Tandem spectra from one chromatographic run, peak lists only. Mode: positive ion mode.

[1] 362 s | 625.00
M/Z, Relative intensity
84.9600, 2
151.0632, 3
152.0676, 2
201.0476, 2
244.2066, 2
252.1752, 3
256.2066, 2
279.0944, 3
288.1963, 5
291.1573, 14
292.1611, 2
341.2086, 4
389.2514, 100
389.4513, 4
390.2548, 19
391.2579, 3
403.2296, 3
405.2219, 2
483.2722, 2
551.3406, 2
563.3034, 4
601.1901, 6

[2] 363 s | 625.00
M/Z, Relative intensity
84.9599, 2
91.0551, 2
151.0629, 3
152.0685, 3
201.0477, 2
240.1752, 2
244.2061, 2
252.1751, 2
256.2064, 2
266.1747, 2
279.0947, 2
288.1974, 2
291.1572, 11
341.2088, 6
389.2515, 100
389.4512, 4
390.2552, 19
391.2573, 3
403.2304, 3
469.3315, 2
551.3404, 2
563.3043, 4
601.1899, 10
602.1942, 3

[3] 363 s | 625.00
M/Z, Relative intensity
134.0602, 2
151.0629, 4
152.0690, 3
201.0482, 2
222.1284, 3
266.1746, 2
279.0935, 2
291.1570, 7
341.2084, 5
389.2513, 100
389.4511, 4
390.2549, 19
391.2571, 3
403.2304, 3
467.2769, 3
515.2639, 2
551.3391, 2
563.3045, 4
601.1899, 14
602.1934, 4

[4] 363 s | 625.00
M/Z, Relative intensity
134.0604, 2
151.0632, 3
152.0691, 3
201.0482, 2
222.1280, 7
240.1750, 2
279.0939, 2
291.1573, 3
341.2085, 3
389.2513, 100
389.4511, 4
390.2546, 20
391.2579, 3
403.2300, 2
467.2773, 5
515.2635, 2
563.3040, 4
601.1890, 18
602.1926, 5

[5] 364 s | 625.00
M/Z, Relative intensity
134.0603, 2
151.0632, 4
152.0683, 4
201.0476, 2
207.1055, 2
222.1281, 11
223.1320, 2
240.1752, 3
254.1915, 3
279.0942, 2
389.2512, 100
389.4509, 4
390.2543, 19
391.2568, 3
467.2773, 5
508.2842, 3
563.3030, 3
601.1893, 23
602.1926, 7

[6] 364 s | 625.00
M/Z, Relative intensity
151.0630, 4
152.0689, 4
201.0482, 2
207.1048, 3
222.1286, 15
223.1328, 3
240.1754, 3
253.1951, 3
254.1922, 4
271.2067, 4
279.0943, 2
356.2228, 6
387.2347, 2
389.2515, 100
389.4513, 4
390.2548, 19
391.2573, 3
398.1966, 4
413.3046, 2
431.3160, 3
467.2779, 5
508.2841, 3
563.3040, 3
601.1898, 27
602.1930, 7

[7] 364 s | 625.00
M/Z, Relative intensity
151.0628, 5
152.0688, 4
201.0475, 3
207.1049, 3
208.1100, 2
222.1286, 17
223.1324, 4
238.1593, 3
240.1750, 4
252.1758, 2
253.1947, 4
254.1924, 4
256.2061, 2
271.2062, 6
279.0945, 2
356.2225, 16
357.2245, 4
387.2345, 3
389.2513, 100
389.4511, 4
390.2548, 19
391.2568, 3
398.1965, 13
399.1996, 3
403.2307, 2
413.3054, 4
431.3157, 5
467.2770, 3
508.2843, 3
563.3025, 3
593.3665, 3
601.1895, 22
602.1937, 7

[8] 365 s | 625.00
M/Z, Relative intensity
151.0633, 5
152.0687, 5
201.0486, 2
207.1048, 4
208.1111, 3
222.1284, 20
223.1325, 4
238.1593, 4
240.1757, 5
252.1751, 3
253.1947, 5
254.1923, 4
271.2067, 6
279.0940, 2
355.1893, 3
356.2225, 29
357.2252, 7
365.1924, 3
387.2348, 4
389.2515, 100
389.4513, 4
390.2551, 18
391.2573, 3
398.1969, 28
399.1997, 7
403.2292, 2
413.3048, 5
427.2687, 2
431.3152, 6
433.2719, 3
508.2838, 2
551.3392, 3
563.3032, 3
593.3679, 3
601.1904, 14
602.1928, 4

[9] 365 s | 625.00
M/Z, Relative intensity
84.9601, 3
151.0630, 5
152.0686, 5
201.0479, 3
207.1047, 5
208.1102, 4
222.1283, 26
223.1324, 5
228.1751, 2
238.1594, 4
240.1755, 6
244.2063, 3
252.1755, 3
253.1939, 4
254.1923, 3
256.2061, 2
271.2072, 5
279.0947, 3
355.1888, 7
356.2219, 35
357.2248, 8
365.1934, 4
387.2355, 5
389.2512, 100
389.4511, 3
390.2545, 19
391.2571, 3
398.1963, 37
399.1992, 9
403.2289, 2
413.3051, 3
431.3154, 4
433.2743, 3
551.3395, 3
563.3044, 3
601.1890, 6

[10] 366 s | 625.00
M/Z, Relative intensity
91.0551, 3
151.0629, 6
152.0681, 5
201.0478, 3
207.1049, 7
208.1107, 4
222.1283, 38
223.1319, 8
238.1598, 4
240.1750, 6
244.2064, 3
252.1754, 3
254.1917, 3
256.2068, 3
271.2069, 3
279.0933, 3
307.2279, 3
355.1889, 15
356.2214, 29
357.2242, 7
365.1931, 5
387.2349, 6
389.2513, 100
389.4512, 3
390.2544, 18
391.2572, 3
397.1628, 3
398.1963, 38
399.2003, 10
403.2294, 3
433.2757, 3
519.2772, 3
551.3382, 3
563.3038, 5
571.2729, 3
607.3282, 4

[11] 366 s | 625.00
M/Z, Relative intensity
84.9602, 4
151.0626, 8
152.0686, 7
165.0701, 4
201.0478, 4
207.1046, 11
208.1103, 4
222.1283, 56
223.1320, 11
238.1596, 3
240.1746, 7
244.2061, 4
252.1745, 4
254.1914, 3
256.2066, 4
279.0937, 4
307.2262, 3
355.1884, 23
356.2199, 21
357.2239, 5
365.1934, 5
387.2349, 10
389.2510, 100
390.2543, 19
397.1626, 5
398.1960, 31
399.2000, 7
403.2284, 4
433.2755, 6
441.2111, 7
519.2782, 4
551.3405, 4
563.3026, 6
571.2748, 3
607.3298, 4
619.3864, 4

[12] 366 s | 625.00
M/Z, Relative intensity
84.9604, 5
91.0549, 4
119.0860, 4
134.0602, 5
151.0631, 13
152.0683, 11
201.0479, 6
206.0977, 4
207.1046, 13
208.1100, 4
222.1282, 69
223.1321, 13
240.1754, 13
242.1909, 5
244.2067, 5
252.1748, 4
256.2065, 5
279.0934, 5
355.1884, 31
356.2152, 16
363.1772, 5
387.2353, 19
389.2511, 100
390.2542, 19
397.1632, 8
398.1954, 21
399.1993, 5
403.2283, 6
433.2769, 9
441.2097, 15
519.2798, 6
551.3380, 4
563.3052, 8
595.3641, 4
607.3280, 5
619.3862, 6

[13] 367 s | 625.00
M/Z, Relative intensity
84.9602, 6
91.0549, 6
115.0548, 5
119.0859, 5
134.0605, 6
151.0631, 18
152.0683, 14
201.0479, 7
207.1057, 13
208.1117, 5
222.1286, 62
223.1322, 11
240.1754, 21
242.1903, 7
252.1753, 5
256.2063, 7
279.0943, 8
355.1893, 28
356.2216, 6
363.1784, 8
387.2356, 30
388.2386, 6
389.2513, 100
390.2550, 19
397.1636, 9
398.1958, 12
403.2298, 8
433.2778, 14
440.2075, 6
441.2104, 23
453.2111, 7
519.2795, 7
551.3394, 6
563.3036, 8
607.3309, 8
619.3865, 8

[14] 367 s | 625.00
M/Z, Relative intensity
84.9603, 9
91.0543, 6
134.0604, 9
151.0631, 22
152.0684, 17
201.0471, 8
207.1044, 9
208.1122, 6
222.1286, 48
223.1333, 10
226.1600, 8
240.1752, 32
241.1783, 6
242.1905, 8
244.2057, 6
252.1753, 8
256.2065, 8
258.2213, 7
279.0940, 9
355.1888, 20
363.1786, 10
387.2352, 44
388.2376, 8
389.2514, 100
390.2545, 18
397.1617, 7
403.2293, 11
433.2777, 21
440.2069, 8
441.2098, 25
453.2099, 14
519.2781, 10
551.3380, 6
563.3033, 10
607.3299, 15
619.3865, 9

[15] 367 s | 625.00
M/Z, Relative intensity
84.9599, 11
91.0544, 8
115.0547, 9
134.0600, 12
151.0631, 21
152.0690, 23
201.0482, 12
208.1119, 8
222.1284, 32
226.1600, 12
240.1755, 40
241.1776, 9
242.1900, 9
252.1752, 12
254.1902, 8
256.2062, 12
258.2219, 8
279.0943, 11
315.1210, 10
355.1887, 12
363.1784, 10
387.2354, 63
388.2385, 11
389.2509, 100
390.2537, 20
403.2299, 13
433.2776, 29
440.2093, 9
441.2096, 20
453.2099, 26
519.2792, 13
563.3033, 14
595.3647, 8
607.3305, 33
608.3324, 9
619.3877, 8

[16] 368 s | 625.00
M/Z, Relative intensity
84.9602, 14
91.0549, 9
115.0543, 10
134.0601, 15
151.0626, 21
152.0690, 28
201.0486, 14
208.1132, 11
222.1290, 22
226.1597, 16
240.1755, 47
242.1911, 13
244.2061, 9
252.1753, 17
254.1910, 10
256.2064, 19
258.2205, 10
279.0948, 14
315.1205, 12
368.1854, 12
387.2360, 88
388.2395, 15
389.2509, 100
390.2541, 19
403.2295, 19
427.2699, 10
433.2774, 42
434.2822, 10
441.2102, 14
453.2107, 31
519.2804, 12
530.2983, 14
563.3041, 27
595.3669, 9
607.3306, 56
608.3345, 16

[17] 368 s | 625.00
M/Z, Relative intensity
84.9603, 14
91.0551, 11
115.0546, 10
134.0608, 14
151.0634, 20
152.0692, 25
201.0482, 15
208.1133, 10
222.1285, 12
226.1597, 15
240.1755, 41
242.1904, 14
244.2067, 10
252.1762, 16
254.1916, 14
256.2070, 17
258.2229, 12
279.0951, 15
368.1868, 15
373.1988, 11
387.2360, 100
388.2401, 18
389.2510, 82
390.2538, 16
403.2289, 19
427.2683, 14
433.2774, 45
434.2808, 10
453.2124, 23
483.2709, 9
519.2795, 10
530.2979, 19
563.3049, 32
565.3185, 11
607.3314, 56
608.3364, 16

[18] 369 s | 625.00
M/Z, Relative intensity
84.9603, 14
91.0547, 10
115.0545, 10
134.0611, 11
151.0629, 21
152.0692, 22
201.0473, 12
220.1134, 15
222.1290, 10
226.1600, 15
234.1276, 10
240.1751, 40
242.1909, 16
244.2072, 10
252.1750, 14
254.1912, 15
256.2059, 14
258.2219, 11
279.0941, 14
355.1884, 10
368.1863, 11
373.1988, 12
387.2361, 100
388.2389, 19
389.2509, 74
390.2538, 13
403.2296, 19
427.2679, 13
433.2784, 50
434.2806, 9
453.2113, 13
530.2983, 20
563.3044, 29
565.3201, 11
607.3309, 43
608.3339, 12

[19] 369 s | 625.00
M/Z, Relative intensity
84.9602, 14
91.0548, 9
115.0544, 12
151.0627, 23
152.0690, 19
201.0484, 14
210.1286, 9
220.1129, 20
222.1283, 10
226.1602, 12
234.1285, 16
240.1756, 46
241.1782, 9
242.1914, 17
252.1748, 15
254.1915, 13
256.2069, 12
258.2219, 13
279.0947, 14
355.1892, 11
373.1996, 14
387.2359, 100
388.2391, 18
389.2509, 69
390.2541, 13
403.2266, 15
407.2435, 12
427.2669, 11
433.2785, 54
434.2804, 11
530.2988, 16
563.3043, 24
565.3184, 12
595.3657, 9
607.3303, 39
608.3334, 10

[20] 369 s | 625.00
M/Z, Relative intensity
84.9600, 13
91.0542, 9
115.0549, 12
151.0634, 23
152.0690, 19
201.0477, 14
220.1128, 20
226.1590, 10
234.1279, 17
238.1606, 11
240.1752, 40
242.1908, 17
252.1750, 14
254.1911, 14
256.2068, 12
258.2226, 15
279.0929, 13
373.1992, 11
387.2357, 100
388.2391, 18
389.2509, 70
390.2543, 13
391.2105, 10
403.2295, 15
407.2425, 10
427.2675, 10
433.2781, 58
434.2808, 11
447.2574, 9
483.2724, 10
530.2983, 10
563.3055, 18
565.3206, 10
595.3657, 9
607.3309, 37
608.3349, 11

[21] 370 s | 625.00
M/Z, Relative intensity
84.9603, 12
91.0549, 9
115.0540, 9
134.0607, 8
151.0626, 22
152.0693, 21
201.0482, 13
220.1132, 16
222.1297, 8
226.1597, 11
234.1285, 15
238.1590, 10
240.1751, 31
242.1909, 23
252.1753, 14
254.1917, 14
256.2065, 10
258.2230, 14
279.0939, 13
373.1995, 14
387.2354, 100
388.2394, 19
389.2507, 64
390.2538, 13
391.2112, 12
403.2285, 13
407.2445, 11
427.2672, 12
433.2778, 55
434.2807, 12
447.2546, 9
483.2710, 10
563.3047, 13
565.3197, 10
607.3304, 38
608.3328, 10

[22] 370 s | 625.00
M/Z, Relative intensity
84.9600, 13
91.0546, 9
115.0541, 10
134.0605, 10
151.0634, 27
152.0691, 22
201.0477, 14
204.0820, 10
213.1508, 10
220.1127, 11
226.1598, 13
234.1286, 10
238.1601, 10
240.1754, 25
242.1910, 27
252.1754, 13
254.1911, 14
258.2224, 14
279.0951, 15
373.2003, 17
387.2361, 100
388.2383, 20
389.2508, 64
390.2545, 11
391.2100, 13
403.2314, 11
407.2467, 12
427.2685, 13
433.2780, 61
434.2807, 12
447.2549, 11
483.2738, 11
505.2977, 10
563.3059, 12
565.3181, 10
607.3306, 34

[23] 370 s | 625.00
M/Z, Relative intensity
84.9599, 15
91.0546, 10
115.0547, 10
134.0606, 11
151.0633, 29
152.0689, 25
201.0475, 15
204.0810, 11
213.1528, 12
222.1300, 9
226.1597, 12
240.1753, 21
242.1909, 29
252.1751, 11
254.1906, 17
256.2064, 10
258.2218, 15
279.0945, 16
367.1536, 11
373.1977, 18
387.2356, 100
388.2390, 18
389.2509, 63
390.2540, 12
391.2088, 13
403.2299, 10
407.2445, 14
427.2681, 17
433.2781, 66
434.2812, 14
447.2548, 13
483.2718, 13
499.2677, 12
563.3057, 10
565.3193, 10
607.3299, 34

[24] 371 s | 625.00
M/Z, Relative intensity
84.9603, 16
91.0550, 14
105.0342, 13
134.0603, 16
151.0627, 35
152.0691, 31
201.0472, 18
204.0821, 11
226.1599, 15
240.1756, 24
242.1908, 27
252.1767, 13
254.1910, 23
256.2069, 13
258.2223, 20
261.1107, 12
279.0940, 19
329.1366, 12
367.1524, 19
373.1987, 18
383.1464, 13
387.2356, 100
388.2375, 20
389.2509, 74
390.2542, 12
391.2101, 13
407.2424, 15
427.2674, 18
433.2780, 73
434.2813, 14
447.2560, 18
483.2730, 14
499.2672, 18
565.3162, 11
607.3303, 37
608.3339, 11

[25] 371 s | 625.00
M/Z, Relative intensity
84.9603, 20
91.0548, 19
105.0337, 15
115.0547, 15
128.0625, 14
134.0604, 33
151.0630, 42
152.0687, 44
201.0479, 21
226.1593, 13
240.1748, 28
242.1908, 25
252.1754, 15
254.1909, 29
256.2061, 13
258.2224, 25
261.1112, 16
279.0941, 19
329.1364, 42
359.2044, 14
367.1526, 30
373.1986, 15
383.1479, 15
387.2355, 100
388.2385, 17
389.2510, 88
390.2550, 16
407.2453, 19
427.2682, 16
433.2782, 84
434.2820, 16
447.2545, 21
483.2717, 15
499.2681, 20
595.3660, 13
607.3313, 47

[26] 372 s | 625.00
M/Z, Relative intensity
84.9598, 22
91.0547, 24
105.0337, 21
105.0699, 15
115.0545, 18
128.0624, 19
134.0606, 55
141.0700, 14
151.0624, 47
152.0691, 59
155.0854, 14
201.0476, 22
240.1752, 28
242.1905, 27
252.1751, 19
254.1906, 32
256.2062, 15
258.2224, 33
261.1099, 20
279.0946, 23
329.1364, 97
330.1414, 16
359.2034, 16
367.1524, 28
387.2349, 89
388.2382, 16
389.2505, 100
390.2549, 18
407.2415, 17
427.2697, 16
433.2776, 83
434.2799, 17
447.2553, 21
483.2721, 16
499.2680, 16
607.3301, 47

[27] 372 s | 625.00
M/Z, Relative intensity
84.9598, 11
91.0547, 16
105.0336, 14
115.0547, 13
128.0626, 14
134.0604, 36
141.0702, 10
151.0624, 30
152.0686, 38
153.0702, 10
155.0857, 12
165.0709, 9
183.1165, 10
201.0475, 12
240.1755, 15
242.1910, 13
252.1753, 11
254.1906, 14
258.2225, 16
261.1107, 9
279.0938, 11
329.1368, 100
330.1407, 18
359.2078, 11
367.1523, 11
387.2345, 42
388.2391, 9
389.2510, 57
390.2546, 10
407.2436, 10
433.2779, 45
447.2551, 13
477.3013, 9
552.3129, 9
563.3058, 9
607.3295, 20

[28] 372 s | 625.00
M/Z, Relative intensity
84.9597, 7
91.0547, 13
105.0341, 11
105.0698, 7
115.0544, 10
128.0621, 11
129.0690, 6
134.0603, 20
141.0705, 8
151.0630, 20
152.0680, 26
153.0702, 9
155.0857, 9
183.1165, 8
201.0480, 8
211.1115, 6
229.1241, 6
240.1752, 9
242.1911, 8
252.1749, 8
254.1914, 8
258.2218, 10
261.1110, 6
279.0936, 8
329.1364, 100
330.1391, 17
359.2056, 9
387.2344, 24
389.2509, 37
390.2537, 7
433.2776, 26
447.2567, 9
477.3007, 6
552.3107, 7
563.3062, 9
607.3314, 10

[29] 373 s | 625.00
M/Z, Relative intensity
84.9602, 6
91.0547, 11
105.0343, 10
105.0695, 5
115.0547, 9
128.0619, 10
129.0693, 5
134.0601, 13
141.0704, 8
151.0624, 17
152.0675, 21
153.0705, 8
155.0856, 9
165.0699, 6
183.1172, 7
201.0474, 6
211.1125, 6
240.1748, 8
242.1913, 6
252.1757, 6
254.1913, 5
258.2220, 6
261.1107, 5
279.0930, 6
329.1364, 100
330.1397, 17
359.2043, 8
387.2342, 16
389.2510, 28
433.2771, 18
437.2165, 7
447.2556, 7
477.3011, 6
552.3121, 6
563.3039, 8
607.3294, 8

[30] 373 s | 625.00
M/Z, Relative intensity
77.0391, 4
84.9599, 4
91.0545, 9
105.0341, 9
105.0691, 5
115.0545, 7
128.0621, 9
129.0691, 4
134.0603, 8
141.0699, 7
151.0623, 15
152.0676, 18
153.0712, 7
155.0854, 8
165.0704, 5
183.1161, 7
201.0475, 5
211.1124, 6
229.1238, 5
240.1752, 6
242.1910, 5
252.1750, 6
258.2220, 6
261.1102, 5
279.0942, 6
329.1363, 100
330.1397, 18
359.2068, 8
387.2332, 12
389.2512, 21
433.2771, 14
437.2167, 12
447.2559, 7
477.3018, 6
563.3030, 7
607.3287, 7

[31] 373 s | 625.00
M/Z, Relative intensity
84.9600, 5
91.0547, 10
105.0338, 7
105.0694, 5
115.0545, 7
128.0621, 8
134.0607, 9
141.0706, 6
151.0630, 19
152.0683, 19
153.0700, 6
155.0855, 8
165.0698, 5
183.1163, 6
201.0480, 5
211.1124, 5
229.1243, 5
240.1752, 6
242.1906, 5
252.1750, 7
254.1910, 5
258.2217, 6
261.1114, 5
270.2225, 5
279.0951, 6
329.1365, 100
330.1399, 18
359.2054, 10
387.2348, 10
389.2508, 17
433.2774, 13
437.2167, 15
447.2571, 7
477.3017, 7
563.3049, 7
607.3290, 9

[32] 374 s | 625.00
M/Z, Relative intensity
84.9604, 7
91.0546, 10
105.0336, 7
105.0687, 6
115.0539, 7
128.0621, 9
129.0695, 5
134.0604, 10
141.0696, 6
151.0629, 23
152.0688, 23
153.0709, 7
155.0854, 7
165.0708, 6
183.1163, 6
201.0477, 6
211.1120, 6
238.1595, 9
240.1749, 8
242.1909, 6
252.1752, 9
254.1914, 7
258.2218, 8
270.2228, 6
279.0946, 7
329.1364, 100
330.1395, 17
359.2054, 16
387.2326, 9
389.2509, 16
433.2764, 15
437.2165, 17
447.2539, 7
477.3044, 9
563.3052, 7
607.3304, 10

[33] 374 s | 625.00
M/Z, Relative intensity
84.9598, 9
91.0547, 12
105.0338, 7
105.0693, 7
115.0545, 10
128.0626, 10
134.0602, 14
141.0714, 7
151.0629, 35
152.0685, 32
153.0701, 7
155.0856, 8
183.1156, 7
201.0473, 10
222.1285, 8
238.1595, 29
239.1628, 7
240.1748, 13
242.1905, 7
252.1753, 14
254.1910, 10
258.2223, 14
270.2223, 9
279.0936, 10
329.1362, 100
330.1401, 18
359.2052, 29
387.2332, 10
389.2510, 17
433.2755, 19
437.2166, 18
447.2546, 9
477.3022, 15
521.3278, 6
563.3027, 8
607.3300, 13

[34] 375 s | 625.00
M/Z, Relative intensity
84.9600, 17
91.0544, 16
105.0687, 13
115.0541, 13
128.0615, 14
134.0603, 25
151.0630, 69
152.0691, 60
180.0818, 18
201.0473, 17
222.1282, 28
223.1344, 14
238.1595, 95
239.1629, 20
240.1745, 24
242.1904, 13
252.1752, 30
254.1911, 18
258.2224, 24
270.2227, 15
279.0934, 19
329.1364, 100
330.1403, 17
349.1985, 12
359.2047, 53
389.2504, 22
390.2105, 18
400.2116, 16
433.2765, 27
437.2158, 18
447.2565, 17
453.3365, 13
471.3462, 19
477.3012, 29
563.3032, 17
607.3290, 26

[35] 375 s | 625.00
M/Z, Relative intensity
84.9598, 14
91.0545, 11
107.0597, 11
128.0618, 11
134.0602, 21
151.0629, 64
152.0691, 50
180.0810, 18
201.0475, 14
222.1280, 47
223.1341, 18
238.1596, 100
239.1634, 19
240.1745, 21
242.1902, 14
252.1750, 28
254.1917, 16
258.2219, 20
270.2222, 10
279.0941, 15
329.1368, 35
349.1998, 11
359.2043, 47
387.2044, 9
389.2505, 12
390.2095, 14
400.2123, 28
433.2761, 19
447.2547, 13
453.3355, 17
471.3461, 22
477.3024, 26
521.3269, 10
563.3030, 15
607.3296, 31
609.3431, 11

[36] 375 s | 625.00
M/Z, Relative intensity
84.9599, 14
91.0544, 13
107.0604, 20
128.0623, 13
134.0601, 24
151.0629, 79
152.0694, 62
180.0812, 19
201.0471, 15
207.1044, 16
222.1281, 90
223.1320, 23
228.1745, 12
238.1597, 100
239.1626, 22
240.1751, 30
242.1906, 21
252.1752, 35
254.1911, 19
258.2220, 22
279.0933, 17
313.1787, 12
329.1374, 16
359.2043, 54
390.2086, 12
400.2123, 44
401.2149, 13
433.2750, 19
447.2548, 12
453.3351, 17
471.3459, 23
477.3019, 28
521.3276, 13
563.3038, 18
607.3290, 44
609.3445, 13

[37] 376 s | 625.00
M/Z, Relative intensity
84.9601, 11
91.0547, 9
107.0600, 21
134.0601, 20
151.0629, 60
152.0697, 54
180.0819, 12
201.0475, 11
207.1048, 16
208.1115, 10
222.1281, 100
223.1323, 23
238.1593, 56
239.1627, 11
240.1748, 24
242.1908, 17
252.1747, 25
254.1906, 18
258.2222, 16
279.0935, 13
313.1788, 11
359.2038, 46
387.1980, 12
400.2114, 28
401.2134, 10
433.2766, 11
437.2157, 12
453.3361, 10
471.3456, 11
477.3028, 23
521.3272, 9
563.3059, 16
599.1740, 9
607.3303, 36
608.3342, 10
609.3429, 12

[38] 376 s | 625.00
M/Z, Relative intensity
84.9599, 11
91.0545, 9
107.0604, 22
115.0547, 9
128.0620, 10
129.0693, 9
134.0605, 22
151.0629, 71
152.0696, 58
152.1067, 12
153.0712, 9
201.0474, 11
207.1049, 17
222.1283, 100
223.1317, 23
238.1592, 35
240.1751, 22
242.1914, 14
252.1754, 22
254.1908, 21
258.2222, 15
279.0936, 11
292.1872, 9
302.1908, 10
313.1792, 10
359.2046, 47
397.1631, 11
400.2120, 18
433.2768, 10
437.2167, 19
477.3024, 22
521.3265, 9
563.3040, 15
599.1738, 14
607.3301, 30
609.3428, 10

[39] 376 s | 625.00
M/Z, Relative intensity
84.9601, 11
91.0545, 10
107.0602, 18
128.0623, 11
134.0601, 30
151.0630, 97
152.0696, 80
152.1068, 17
173.0459, 10
201.0473, 13
207.1046, 16
222.1284, 100
223.1323, 20
238.1593, 31
240.1746, 22
242.1907, 12
244.2064, 10
252.1752, 23
254.1902, 26
256.2073, 10
258.2222, 17
279.0939, 14
292.1889, 15
313.1964, 11
329.1370, 12
359.2041, 54
360.2086, 10
375.2134, 12
387.1955, 17
397.1628, 16
400.2124, 10
437.2161, 37
477.3023, 23
563.3031, 13
599.1736, 19
607.3286, 19

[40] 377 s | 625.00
M/Z, Relative intensity
84.9600, 9
91.0547, 10
107.0604, 9
128.0623, 8
133.0530, 9
134.0603, 29
151.0630, 100
152.0698, 83
152.1066, 16
153.0722, 11
173.0463, 9
201.0470, 10
207.1046, 10
222.1280, 57
223.1320, 12
238.1596, 24
240.1749, 13
252.1761, 20
254.1907, 21
258.2216, 13
268.2063, 9
279.0939, 9
292.1884, 12
313.1947, 10
329.1366, 13
359.2042, 40
375.2137, 11
387.2008, 12
397.1631, 15
437.2163, 38
438.2190, 9
477.3019, 18
521.3274, 10
581.2496, 9
599.1739, 13
607.3280, 11

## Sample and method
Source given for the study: cover crops
Study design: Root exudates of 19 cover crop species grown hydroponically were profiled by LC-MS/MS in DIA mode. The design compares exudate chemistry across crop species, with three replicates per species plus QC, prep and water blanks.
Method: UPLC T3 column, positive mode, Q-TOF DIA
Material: root exudate
Setting: hydroponic
Data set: CoverCrop RootExudates LCMS/MS DIA
Keywords: cover crops, root exudates
